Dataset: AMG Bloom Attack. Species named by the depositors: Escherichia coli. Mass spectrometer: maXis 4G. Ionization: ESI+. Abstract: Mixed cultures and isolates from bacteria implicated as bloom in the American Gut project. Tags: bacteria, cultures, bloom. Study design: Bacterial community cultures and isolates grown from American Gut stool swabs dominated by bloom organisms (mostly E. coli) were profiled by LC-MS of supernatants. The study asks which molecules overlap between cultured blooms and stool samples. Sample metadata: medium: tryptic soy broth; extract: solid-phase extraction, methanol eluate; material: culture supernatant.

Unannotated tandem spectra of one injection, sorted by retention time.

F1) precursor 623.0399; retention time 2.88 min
strong (>30%): 229.0439
medium (5-30%): 212.0005 230.0453 281.0147 308.9949 395.0017 440.0388 606.0217 607.0255
weak (<5%): 86.0541 120.0211 136.0073 156.0258 166.9998 183.0591 343.0280 396.0050 423.0226 441.0403 447.0088 492.0099 623.0428

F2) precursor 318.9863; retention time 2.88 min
strong (>30%): 177.9740 273.0020 318.9850
medium (5-30%): 159.9728 178.9786 204.9751 205.9582 274.0041
weak (<5%): 104.9956 117.9817 128.0419 131.9936 132.0188 132.9781 144.9788 165.0604 166.0098 187.9514 187.9812 206.9217 255.0029 303.9540

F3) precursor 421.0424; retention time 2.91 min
strong (>30%): 151.0495 207.0131 215.0356
medium (5-30%): 179.0316 208.0155 216.0381
weak (<5%): 124.0515 136.0345 137.0055 152.0520 169.0540 180.0349 209.0213 421.0443

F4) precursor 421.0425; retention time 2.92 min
strong (>30%): 151.0499 207.0132 215.0357
medium (5-30%): 152.0508 179.0318 208.0143 216.0372
weak (<5%): 120.0232 124.0525 135.0245 136.0315 167.0340 169.0525 229.0491 244.9894 421.0396

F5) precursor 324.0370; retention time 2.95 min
strong (>30%): 179.0320 324.0372
medium (5-30%): 137.0049 150.0064 151.0142 151.0495 177.9882 207.0137
weak (<5%): 109.0246 121.0174 122.0251 123.0353 124.0482 135.0245 152.0183 152.0523 164.0161 167.0376 180.0358 181.0459 194.0356 208.0159

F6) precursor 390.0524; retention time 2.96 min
strong (>30%): 132.0165 188.0539 273.0277 277.0219 390.0528
medium (5-30%): 105.0181 117.0039 120.0225 130.0032 133.0195 143.0169 144.0117 189.0562 231.0372 245.0471 278.0265
weak (<5%): 86.0542 114.9998 129.0009 131.0076 146.0298 274.0280

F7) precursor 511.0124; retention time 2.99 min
strong (>30%): 227.0096 254.9913 282.9731
medium (5-30%): 130.0023 228.0126 229.0451 255.9940 283.9753 379.9807
weak (<5%): 131.0035 157.9840 230.0496 244.9950 256.9962 380.9833

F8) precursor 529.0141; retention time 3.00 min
strong (>30%): 130.0028 227.0100 254.9910 282.9724
medium (5-30%): 228.0123 229.0463 255.9933 283.9749 379.9799
weak (<5%): 131.0056 134.0336 157.9837 182.0117 199.0269 209.0067 230.0496 256.9979 380.9839 416.0314 502.0621 511.0083

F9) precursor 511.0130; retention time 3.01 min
strong (>30%): 227.0097 254.9914 282.9728
medium (5-30%): 130.0021 228.0131 229.0459 255.9945 283.9771 379.9802
weak (<5%): 116.0157 131.0040 157.9839 183.0625 209.0087 230.0469 244.0137 244.9999 257.0008 380.9851

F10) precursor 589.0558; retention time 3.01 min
strong (>30%): 236.0273 326.0527
medium (5-30%): 86.0547 150.9777 151.9619 162.9717 183.9876 219.0079 229.0462 237.0131 237.0271 244.9983 264.0078 318.9929 327.0563
weak (<5%): 133.9610 148.0412 156.0054 177.0194 184.9899 265.0108 346.9730

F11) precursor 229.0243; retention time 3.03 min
strong (>30%): 107.9914 148.0056 229.0236
medium (5-30%): 93.9839 181.0106 211.0207
weak (<5%): 80.0101 85.0041 119.0091 119.9839 125.0090 136.0536 137.0075 138.0124 139.0143 143.0158 149.0063 153.0430 155.0035 169.9535 178.9938 194.0040

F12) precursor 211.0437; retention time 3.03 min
strong (>30%): 211.0436
medium (5-30%): 183.0638
weak (<5%): 86.0558 98.0122 114.0389 123.0335 127.0215 136.0311 138.0641 152.9934 153.9957 154.0347 155.0036 155.0725 166.0102 166.9766 168.0289 169.0127 180.0719 189.9943 192.0765

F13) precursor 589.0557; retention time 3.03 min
strong (>30%): 150.9787 183.9879 219.0085 229.0456 236.0275 264.0112 326.0528
medium (5-30%): 86.0532 116.0150 120.0233 133.9590 151.9608 156.0049 162.9718 215.0377 230.0490 237.0171 244.9946 265.0117 318.9892 327.0542 346.9774

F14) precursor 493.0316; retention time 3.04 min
strong (>30%): 194.0254 223.0384 279.0020
medium (5-30%): 124.0157 137.9886 154.0493 195.0287 215.0379 224.0406 251.0212 269.0212 280.0041 348.0279 376.0100 447.0517 493.0315
weak (<5%): 151.9979 182.0311 349.0327 377.0126 448.0533 475.0317

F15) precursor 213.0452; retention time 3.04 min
strong (>30%): 213.0455
medium (5-30%): 86.0536
weak (<5%): 81.0312 99.0180 110.0178 115.0361 119.0289 139.0637 140.0813 144.0063 150.0691 166.9826 167.0270 182.9736 184.0599 195.0159 201.9065

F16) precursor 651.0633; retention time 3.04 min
strong (>30%): 244.0140
medium (5-30%): 147.0064 245.0159 309.0345 408.0560
weak (<5%): 86.0554 116.0153 120.0235 129.9863 148.0061 169.0508 184.0494 215.0402 217.0278 226.9929 229.0481 230.0059 246.0156 310.0394 344.0147 354.0516 380.0723

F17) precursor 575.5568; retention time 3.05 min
strong (>30%): 120.0243 197.0711 226.9945 229.0465 344.0200 455.0521
medium (5-30%): 86.0551 98.0478 116.0155 118.0293 125.9945 154.0117 195.0219 199.0119 217.0300 225.0533 233.0187 244.9984 326.0503 342.0173 345.0236 555.0681

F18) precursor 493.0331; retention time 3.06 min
strong (>30%): 194.0253 223.0385 279.0026
medium (5-30%): 124.0155 154.0484 195.0277 215.0369 224.0408 251.0191 269.0215 280.0060 348.0262 349.0323 376.0093 447.0487 493.0315
weak (<5%): 137.9893 151.9967 229.0465 377.0135 448.0488 475.0308

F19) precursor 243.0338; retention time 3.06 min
strong (>30%): 243.0340
medium (5-30%): 120.0233 121.0184 122.0236 123.0321 133.0108 134.0210 152.0204 213.0380 216.9889 225.0285
weak (<5%): 110.0069 137.0075 182.0078 189.0508 196.0186 197.0343 209.0081 217.0280 220.9701 226.1126 227.9864

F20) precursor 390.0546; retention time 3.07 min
strong (>30%): 132.0179 188.0540 273.0304 277.0252 390.0545
medium (5-30%): 120.0232 130.0030 189.0576 231.0426 245.0482 278.0273
weak (<5%): 86.0541 105.0182 114.9975 117.0095 131.0090 133.0218 143.0169 159.0280 217.0654 246.0520 274.0327

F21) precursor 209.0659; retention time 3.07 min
strong (>30%): 115.0563 153.0294 191.0732 209.0663
medium (5-30%): 77.0196 86.0557 97.0544 98.0109 99.0303 133.0054 135.0278 164.9785 173.0812 179.0703 190.0306 192.0750
weak (<5%): 122.0258 132.9526 138.0616 151.9978 166.0315 183.0645

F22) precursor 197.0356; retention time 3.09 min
strong (>30%): 197.0358
medium (5-30%): 124.0529 154.0047 169.0501
weak (<5%): 85.0437 99.0168 100.0327 111.9743 123.0362 124.0688 127.0244 144.9455 152.0349 152.9900 153.0627 154.0500 163.9378 167.9881 170.0104 171.0728 178.0522 180.0183

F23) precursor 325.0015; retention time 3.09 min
strong (>30%): 120.0232 178.0020
medium (5-30%): 116.0164 130.0047 132.0175 178.9971 244.0162 276.0431 325.0032
weak (<5%): 103.0056 105.0171 107.9949 117.0011 121.0261 131.0108 133.0192 137.0064 169.0528 181.0078 192.9850 207.0145 277.0429

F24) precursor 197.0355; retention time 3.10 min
strong (>30%): 197.0367
medium (5-30%): 98.0138 124.0557 153.9958 169.0540
weak (<5%): 100.0287 104.9907 124.0141 128.0255 130.9909 133.0067 138.0233 149.0351 157.0495 169.0825 170.0525 195.0206

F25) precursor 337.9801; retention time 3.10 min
strong (>30%): 268.0076 273.9936 319.9774 337.9792
medium (5-30%): 94.0313 103.0039 116.0158 117.0126 119.0187 127.9889 130.0013 145.9916 171.9946 213.9629 222.0228 246.0097 259.9845 269.0097 274.9941 291.9974 304.9578 320.9775

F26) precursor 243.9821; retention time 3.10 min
strong (>30%): 120.0230 170.0170 197.9986 215.9942 217.0024
medium (5-30%): 86.0532 98.0128 99.0204 106.0233 107.0002 128.0010 129.9892 148.0068 153.9991 158.9718 168.0055 171.0232 198.0473 217.0304 217.9926 226.9837 227.0189

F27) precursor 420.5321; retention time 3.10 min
strong (>30%): 154.0510 225.0544
medium (5-30%): 86.0551 116.0152 118.0311 151.0491 155.0579 164.0273 168.0614 182.0311 196.0406 207.0157 211.0453 215.0405 217.0329 223.0077 225.0942 241.0034 253.0376 344.0267 401.9181 418.0353

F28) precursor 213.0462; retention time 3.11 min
strong (>30%): 213.0468
weak (<5%): 87.0549 95.0277 96.0349 98.0139 105.0161 125.9160 128.0290 136.0127 138.0550 140.0766 155.9537 170.0123 184.0079 184.0385 184.0669 186.0007 196.8997 201.9782 202.9300 209.9897 211.0424

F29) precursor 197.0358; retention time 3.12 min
strong (>30%): 197.0351
medium (5-30%): 98.0126 153.9956 154.0166 169.0569
weak (<5%): 100.0285 105.0202 125.0333 125.0547 129.0136 137.0050 139.0235 150.0183 154.0523 177.0016 179.9400 195.1830

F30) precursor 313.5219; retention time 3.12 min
strong (>30%): 116.0154 177.9773 205.9590 273.0070 300.9890
medium (5-30%): 86.0538 117.0188 131.9927 159.9757 178.9785 183.0619 187.9565 204.9780 274.0094 301.9904
weak (<5%): 87.0585 186.0133 206.9602 216.9694 230.9804 255.0106 275.0088

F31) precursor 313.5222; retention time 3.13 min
strong (>30%): 116.0153 177.9769 205.9594 273.0069 300.9882
medium (5-30%): 86.0552 131.9928 159.9744 178.9787 183.0630 186.0121 187.9587 204.9755 274.0110 301.9919
weak (<5%): 117.0172 132.9770 206.9622 216.9663 230.9792 255.0036 275.0117

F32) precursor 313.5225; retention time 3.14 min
strong (>30%): 116.0156 177.9775 205.9596 273.0074 300.9893
medium (5-30%): 86.0550 159.9756 178.9816 183.0625 187.9573 204.9749 206.9611 274.0096 301.9890
weak (<5%): 117.0183 131.9928 186.0124 211.0468 216.9693 230.9792 255.0017 275.0152

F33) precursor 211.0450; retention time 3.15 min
strong (>30%): 211.0458
medium (5-30%): 86.0543 98.0119 138.0567 153.9998 183.0631
weak (<5%): 81.0332 87.0598 93.0304 99.0152 106.0073 114.0370 122.0275 149.0664 164.0737 176.9981 184.0691 186.9716 192.0506 192.9973 193.0442 194.0264

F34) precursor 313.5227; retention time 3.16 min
strong (>30%): 116.0153 177.9779 205.9594 273.0078 300.9889
medium (5-30%): 86.0551 159.9757 183.0629 187.9594 274.0089 301.9904
weak (<5%): 117.0163 131.9941 132.9757 178.9804 198.0535 200.0736 204.9760 206.9634 216.9804 230.9804 255.0019

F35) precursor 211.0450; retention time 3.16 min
strong (>30%): 211.0459
medium (5-30%): 86.0558 98.0130 183.0648
weak (<5%): 84.9212 87.0520 109.0222 110.0313 114.0010 114.0357 126.0719 138.0580 152.9560 153.9603 164.0347 167.0645 167.9872 179.9979 184.0011 193.0434 194.9852 208.9995

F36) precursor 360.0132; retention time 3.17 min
strong (>30%): 102.9901 270.0229 282.0175 300.0200 360.0129
medium (5-30%): 154.9997 156.0082 168.0012 170.0154 182.0100 184.9947 194.0060 213.9853 254.0345 258.0295 271.0244 296.0283 301.0244 314.0288 324.0092 342.0120 358.0827

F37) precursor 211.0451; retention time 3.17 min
strong (>30%): 211.0453
medium (5-30%): 86.0553 98.0129 154.0000 183.0622
weak (<5%): 82.0267 111.0629 114.0191 114.0390 117.0054 138.0600 152.0006 155.0807 165.0544 167.0371 177.0067 183.0030 184.0101 184.0637 194.0280 195.9700 208.9979

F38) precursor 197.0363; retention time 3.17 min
strong (>30%): 197.0360
medium (5-30%): 98.0124 141.0724 169.0547
weak (<5%): 107.0362 111.9743 124.0509 124.9722 125.0526 126.0217 127.0258 151.0503 152.0438 152.9667 152.9933 153.0740 153.9807 154.0078 156.0271 161.0575 180.9722 195.0223

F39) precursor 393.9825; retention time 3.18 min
strong (>30%): 168.0030 303.9912 315.9845 333.9886 392.0518 393.9839
medium (5-30%): 91.0112 102.9914 105.0204 144.0136 154.9972 156.0060 166.9958 169.0069 291.9972 304.9967 316.9947 329.9978 334.9915 347.9993 357.9798 375.9787

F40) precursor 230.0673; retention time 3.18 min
strong (>30%): 86.0546 132.0395
medium (5-30%): 87.0589 99.0341 133.0414 181.0123 184.0820 212.0664
weak (<5%): 88.0616 97.0327 99.0110 100.0374 108.0080 109.0030 115.9975 116.9295 120.0219 155.0443 185.0876 210.9929 212.0031 223.9734

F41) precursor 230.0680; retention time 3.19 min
strong (>30%): 86.0552 132.0393
medium (5-30%): 99.0320 133.0430 181.0135 184.0847
weak (<5%): 119.0297 125.0166 127.9648 137.0646 141.0110 161.0542 182.0146 197.9655 211.0255 215.9517

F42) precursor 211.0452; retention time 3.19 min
strong (>30%): 211.0452
medium (5-30%): 86.0553 98.0137 138.0622 183.0632
weak (<5%): 113.0197 121.0245 122.0038 123.0009 125.0014 147.8584 150.0565 152.9906 153.9997 155.0059 156.0009 184.0431 184.9882 185.0767 193.0045 194.0225 194.9816

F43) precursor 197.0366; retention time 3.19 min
strong (>30%): 197.0375
medium (5-30%): 98.0136 153.9995 169.0568
weak (<5%): 79.0161 81.0308 85.0050 97.0192 105.0201 117.9978 123.0228 124.0559 133.9954 137.0041 137.0696 153.9748 161.0588 162.9926 169.1165 174.8904 177.9886 179.0385

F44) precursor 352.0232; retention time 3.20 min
strong (>30%): 179.0343 234.9990 352.0232
medium (5-30%): 122.9960 194.0275 236.0022
weak (<5%): 86.0568 96.0353 118.0301 120.0286 137.0370 140.0084 180.0353 193.0458 207.0126 222.0051 235.0465 238.9714 279.0887 306.0012 307.0615 350.0438

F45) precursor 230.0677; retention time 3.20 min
strong (>30%): 86.0550 132.0397 181.0117
medium (5-30%): 87.0594 95.0372 99.0327 108.0173 112.9830 119.0131 125.0040 125.0353 133.0410 135.0266 141.0032 143.9989 151.0753 155.0722 184.0284 184.0795 186.0504 205.9153

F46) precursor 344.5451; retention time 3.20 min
strong (>30%): 147.0087 153.0295 221.0618 226.9968 244.0158 249.0443
medium (5-30%): 84.0061 86.0560 101.0249 120.0238 129.9917 138.0112 151.0501 155.9994 193.0792 209.0468 222.0665 239.9993 250.0495 251.0553 318.0741 343.0071

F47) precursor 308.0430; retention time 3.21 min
strong (>30%): 136.0113 164.9769 181.9963
medium (5-30%): 118.9932 127.0519 146.9729 183.0008
weak (<5%): 91.0140 120.0268 122.9871 137.0160 148.9943 164.0620 165.9801 176.9895 192.0492 260.9946 262.0604 289.0038 305.9687 306.0735 308.0423

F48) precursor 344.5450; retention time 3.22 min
strong (>30%): 120.0257 147.0043 153.0322 209.0556 221.0625 244.0167 249.0455 298.0275
medium (5-30%): 110.0281 181.9737 193.0075 193.0781 198.0005 217.0429 226.9909 231.0453 250.0449 251.0343 257.0142 296.0209 299.0286 299.9933

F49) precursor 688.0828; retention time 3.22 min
strong (>30%): 229.0475 244.0164 249.0449 250.9863 326.0565 440.0443
medium (5-30%): 86.0559 120.0225 136.0128 193.0804 205.9866 221.0623 223.9849 227.0043 230.0485 245.0023 262.9844 326.0142 327.0599 336.0337 344.0214 364.0211

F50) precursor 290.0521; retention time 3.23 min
strong (>30%): 290.0522
medium (5-30%): 203.9815 247.0173 248.0241
weak (<5%): 86.0552 110.0188 116.0155 136.0129 137.0086 147.9841 148.0151 149.0185 164.0046 167.9745 175.9995 204.9896 207.0392 208.0478 242.0535 249.0273 262.0675 288.0378

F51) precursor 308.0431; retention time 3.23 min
strong (>30%): 136.0122 181.9973
medium (5-30%): 118.9938 122.9857 127.0526 137.0149 164.9781 172.0048 182.9992 192.0488
weak (<5%): 86.9517 107.0119 110.0185 118.0060 120.0238 146.9791 148.0076 181.0503 193.0509 211.9931 306.0690 308.0439

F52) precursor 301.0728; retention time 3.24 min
strong (>30%): 84.0038 129.0078 129.9891 147.0072
medium (5-30%): 83.0212 98.0161 101.0244 103.0018 147.9961 149.0392 155.0752 156.0780 172.0890 179.9987 198.9738 229.0031 253.9302 254.9503 258.0252 259.0298 260.9943 283.0766

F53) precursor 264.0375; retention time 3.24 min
strong (>30%): 120.0242 166.0090
medium (5-30%): 99.0338 121.0270 167.0112
weak (<5%): 103.0065 130.9884 148.9898 218.0541

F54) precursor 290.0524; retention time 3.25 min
strong (>30%): 248.0235 290.0517
medium (5-30%): 86.0567 110.0195 116.0188 143.9800 148.0176 164.0086 175.9987 203.9836 247.0167 262.0729 288.0378
weak (<5%): 137.0047 138.0134 144.9927 173.9726 204.9914 208.0077 249.0261 252.9939 265.0372

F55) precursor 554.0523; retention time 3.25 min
strong (>30%): 154.0515 245.0005
medium (5-30%): 84.0049 86.0561 101.0241 120.0241 167.0417 182.0332 195.0249 217.0302 246.0027 253.0733 281.0559 342.0240 455.0559 456.0596
weak (<5%): 125.9952 147.9926 155.0536 215.0380 314.0417 427.0752

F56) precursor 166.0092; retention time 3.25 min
strong (>30%): 82.0259 96.0374 111.0641 120.0249 138.0638
medium (5-30%): 81.0246 83.0333 93.0249 95.0017 95.0369 97.0588 107.0341 112.0646 121.0423 123.0329 130.9968 137.0421 139.0571 140.0733 142.9882 146.9654 166.0054

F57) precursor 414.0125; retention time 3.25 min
strong (>30%): 130.0051 187.9830 368.0267 386.0267 414.0096
medium (5-30%): 86.0572 136.0485 143.0054 145.9925 156.0082 168.0038 168.9962 172.0518 182.0144 182.0316 214.9821 244.0182 247.0291 255.0057 298.9895 340.0457 387.0276

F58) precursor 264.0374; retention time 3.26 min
strong (>30%): 120.0241 166.0086
medium (5-30%): 99.0338 121.0286 167.0113
weak (<5%): 111.0034 119.0163 123.9968 130.0209 132.9914 148.9919 162.0190 173.9619 191.9447 194.0164 217.0264 218.0544 219.0097 219.0519 220.0286 221.9693 232.9680

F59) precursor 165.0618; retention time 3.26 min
strong (>30%): 111.0638 138.0617
medium (5-30%): 82.0259 93.0267 95.0420 96.0362 105.0191 120.0242 121.0399 122.0255 123.0331 139.0602 141.9535 165.0602
weak (<5%): 100.0289 110.0342 114.0407 122.0031 124.0043 133.0149 137.0473 146.9548

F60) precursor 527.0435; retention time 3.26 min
strong (>30%): 199.9783 271.0199 299.0012
medium (5-30%): 171.9959 200.9804 229.0493 272.0226 300.0043
weak (<5%): 116.0145 144.0119 144.9990 153.9921 154.9834 172.9993 181.9754 184.9625 215.0397 230.0519 260.0065 302.0047 303.0162 365.0449
